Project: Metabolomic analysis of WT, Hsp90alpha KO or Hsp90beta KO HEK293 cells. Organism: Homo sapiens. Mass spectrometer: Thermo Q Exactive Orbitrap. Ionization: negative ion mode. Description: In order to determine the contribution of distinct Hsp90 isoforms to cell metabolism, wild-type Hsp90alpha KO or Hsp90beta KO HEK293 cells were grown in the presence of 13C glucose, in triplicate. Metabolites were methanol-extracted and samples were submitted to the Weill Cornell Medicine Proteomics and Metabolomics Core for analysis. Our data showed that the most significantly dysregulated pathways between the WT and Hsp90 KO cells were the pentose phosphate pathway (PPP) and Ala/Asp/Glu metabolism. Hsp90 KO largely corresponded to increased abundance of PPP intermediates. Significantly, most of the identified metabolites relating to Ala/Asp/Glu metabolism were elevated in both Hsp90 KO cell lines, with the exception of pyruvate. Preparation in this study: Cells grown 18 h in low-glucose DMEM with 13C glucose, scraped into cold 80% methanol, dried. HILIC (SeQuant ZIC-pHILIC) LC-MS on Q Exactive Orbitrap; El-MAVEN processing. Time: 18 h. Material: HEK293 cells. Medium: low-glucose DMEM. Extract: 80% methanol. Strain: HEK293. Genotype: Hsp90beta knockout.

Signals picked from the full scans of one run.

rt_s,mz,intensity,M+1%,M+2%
780,434.864,9.4e4,-,-
780,241.012,8.4e4,-,-
780,499.914,7.3e4,-,-
780,728.803,6.7e4,-,-
780,826.783,6.4e4,-,-
780,336.887,5.0e4,-,-
780,391.033,3.9e4,-,-
780,382.965,3.8e4,-,-
780,165.041,3.8e4,-,-
780,330.879,3.5e4,-,-
780,141.092,3.3e4,-,-
781,133.009,4.4e5,-,-
781,386.016,1.8e5,-,-
781,133.008,1.6e5,-,-
781,117.010,1.5e5,-,-
781,401.937,7.4e4,-,-
781,143.046,6.7e4,-,-
781,173.118,4.7e4,-,-
781,487.002,3.5e4,-,-
782,133.006,8.8e4,-,-
782,275.022,7.4e4,-,-
782,414.858,5.4e4,-,-
782,182.046,4.2e4,-,-
782,575.911,4.2e4,-,-
782,73.509,3.7e4,-,-
782,314.119,3.5e4,-,-
782,254.913,3.3e4,-,-
783,191.056,1.1e5,-,-
783,163.040,4.1e4,-,-
783,85.004,3.6e4,-,-
785,252.973,1.2e5,-,-
785,457.158,8.8e4,-,-
785,350.950,7.5e4,-,-
785,156.912,6.4e4,-,-
785,555.136,5.6e4,-,-
785,91.031,5.1e4,-,-
785,116.043,5.0e4,-,-
785,357.125,3.2e4,-,-
786,266.968,5.1e5,-,-
786,364.944,1.0e5,-,-
786,269.978,9.6e4,-,-
786,127.051,7.7e4,-,-
786,417.020,6.8e4,-,-
786,149.994,3.9e4,-,-
786,183.103,3.6e4,-,-
786,128.072,3.6e4,-,-
787,133.009,5.2e5,9,-
787,194.943,1.5e5,-,-
787,133.022,1.0e5,-,-
787,919.888,5.7e4,-,-
787,144.992,5.1e4,-,-
787,181.062,4.1e4,-,-
787,97.029,3.9e4,-,-
787,140.010,3.5e4,-,-
788,71.014,3.2e5,11,-
788,172.001,2.8e5,-,-
788,338.988,1.1e5,-,-
788,136.022,7.5e4,-,-
788,307.151,4.2e4,-,-
790,701.952,2.0e5,-,-
790,319.044,1.9e5,-,-
790,625.953,1.5e5,-,-
790,706.968,7.2e4,-,-
790,193.642,6.3e4,-,-
790,799.932,5.7e4,-,-
790,142.014,5.4e4,-,-
790,460.028,4.8e4,-,-
791,210.008,4.0e5,-,-
791,608.985,2.3e5,16,-
791,117.056,1.7e5,-,-
791,303.012,1.4e5,-,-
791,118.014,9.7e4,-,-
791,821.908,7.6e4,-,-
791,154.062,7.0e4,-,-
791,140.047,6.8e4,-,-
791,365.061,6.7e4,-,-
791,739.899,6.1e4,-,-
791,728.940,4.9e4,-,-
791,139.999,4.6e4,-,-
792,155.002,3.9e5,-,-
792,367.067,1.7e5,29,-
792,606.978,9.4e4,53,-
792,212.981,8.6e4,-,-
792,175.025,7.7e4,-,-
792,73.912,5.8e4,-,-
792,255.501,5.4e4,-,-
792,128.030,4.3e4,-,-
792,289.452,4.0e4,-,-
792,156.041,3.4e4,-,-
793,74.025,2.8e5,-,-
793,362.051,2.8e5,16,24
793,296.993,9.4e4,-,-
793,94.030,7.9e4,-,-
793,313.969,7.4e4,-,-
793,283.972,7.2e4,-,-
793,202.987,6.1e4,-,-
793,302.478,5.3e4,-,-
793,139.017,5.2e4,-,-
793,725.923,4.3e4,-,-
794,625.940,2.2e5,-,-
794,303.983,1.7e5,-,-
794,314.972,1.6e5,-,-
794,254.959,9.8e4,-,-
794,560.167,9.3e4,-,-
794,127.004,9.3e4,-,-
794,192.959,6.3e4,-,-
794,264.039,6.2e4,-,-
794,153.019,5.8e4,-,-
794,166.975,5.6e4,-,-
794,122.033,4.6e4,-,-
794,170.082,4.2e4,-,-
796,264.474,4.5e5,-,-
796,429.032,3.7e5,45,-
796,592.998,3.5e5,34,17
796,254.999,3.5e5,-,-
796,527.971,1.8e5,-,-
796,266.982,1.6e5,-,-
796,535.037,1.0e5,-,-
796,641.918,8.4e4,-,-
796,320.452,8.2e4,-,-
796,150.020,5.4e4,-,-
796,261.029,5.4e4,-,-
796,202.026,4.5e4,-,-
796,199.134,4.2e4,-,-
796,627.940,4.1e4,-,-
797,301.475,4.8e5,-,-
797,264.981,3.5e5,55,-
797,281.464,3.3e5,24,-
797,294.991,2.7e5,57,-
797,516.973,2.6e5,43,-
797,363.019,1.9e5,-,-
797,723.922,1.8e5,-,-
797,282.462,1.6e5,-,-
797,252.992,1.5e5,-,-
797,174.992,1.0e5,-,-
797,565.964,9.3e4,-,-
797,139.040,4.3e4,-,-
797,311.469,4.0e4,-,-
797,218.103,3.5e4,-,-
797,183.066,3.4e4,-,-
797,288.986,3.2e4,-,-
798,294.485,2.9e5,-,-
798,519.481,1.8e5,37,-
798,286.478,1.1e5,-,-
798,126.500,1.0e5,-,-
798,263.036,9.7e4,-,-
798,253.996,9.5e4,-,-
798,301.976,8.5e4,-,-
798,536.069,6.2e4,-,-
798,306.753,5.7e4,-,-
798,152.996,5.0e4,-,-
798,220.996,5.0e4,-,-
798,630.956,5.0e4,-,-
798,284.971,4.1e4,-,-
798,605.196,3.7e4,-,-
799,259.022,5.0e5,11,-
799,524.962,8.5e4,-,-
799,167.046,7.4e4,-,-
799,626.942,7.2e4,-,-
799,532.987,5.2e4,-,-
799,568.472,5.1e4,-,-
799,227.087,4.4e4,-,-
799,234.158,4.1e4,-,-
799,181.062,3.7e4,-,-
799,163.051,3.6e4,-,-
799,262.033,3.4e4,-,-
799,188.056,3.4e4,-,-
801,135.045,2.3e5,-,-
801,154.051,7.9e4,-,-
801,488.112,5.7e4,-,-
801,335.076,4.3e4,-,-
801,239.067,3.9e4,-,-
801,211.061,3.4e4,-,-
801,194.956,3.3e4,-,-
802,356.999,1.4e5,-,-
802,349.054,5.9e4,-,-
802,172.062,4.8e4,-,-
802,91.031,4.1e4,-,-
802,199.072,3.3e4,-,-
803,98.967,7.1e4,-,-
803,157.014,4.2e4,-,-
804,724.923,6.0e4,-,-
804,310.985,5.1e4,-,-
804,331.000,5.1e4,-,-
805,97.041,8.0e4,-,-
805,165.019,5.9e4,-,-
805,165.067,5.4e4,-,-
805,630.969,5.4e4,-,-
805,172.098,5.0e4,-,-
805,119.030,4.7e4,-,-
807,915.026,5.1e4,-,-
807,97.029,3.7e4,-,-
807,601.961,3.6e4,-,-
807,141.092,3.5e4,-,-
807,112.529,3.4e4,-,-
807,485.100,3.3e4,-,-
808,503.982,2.5e5,-,-
808,742.078,2.3e5,28,-
808,504.985,1.5e5,-,-
808,598.951,1.1e5,-,-
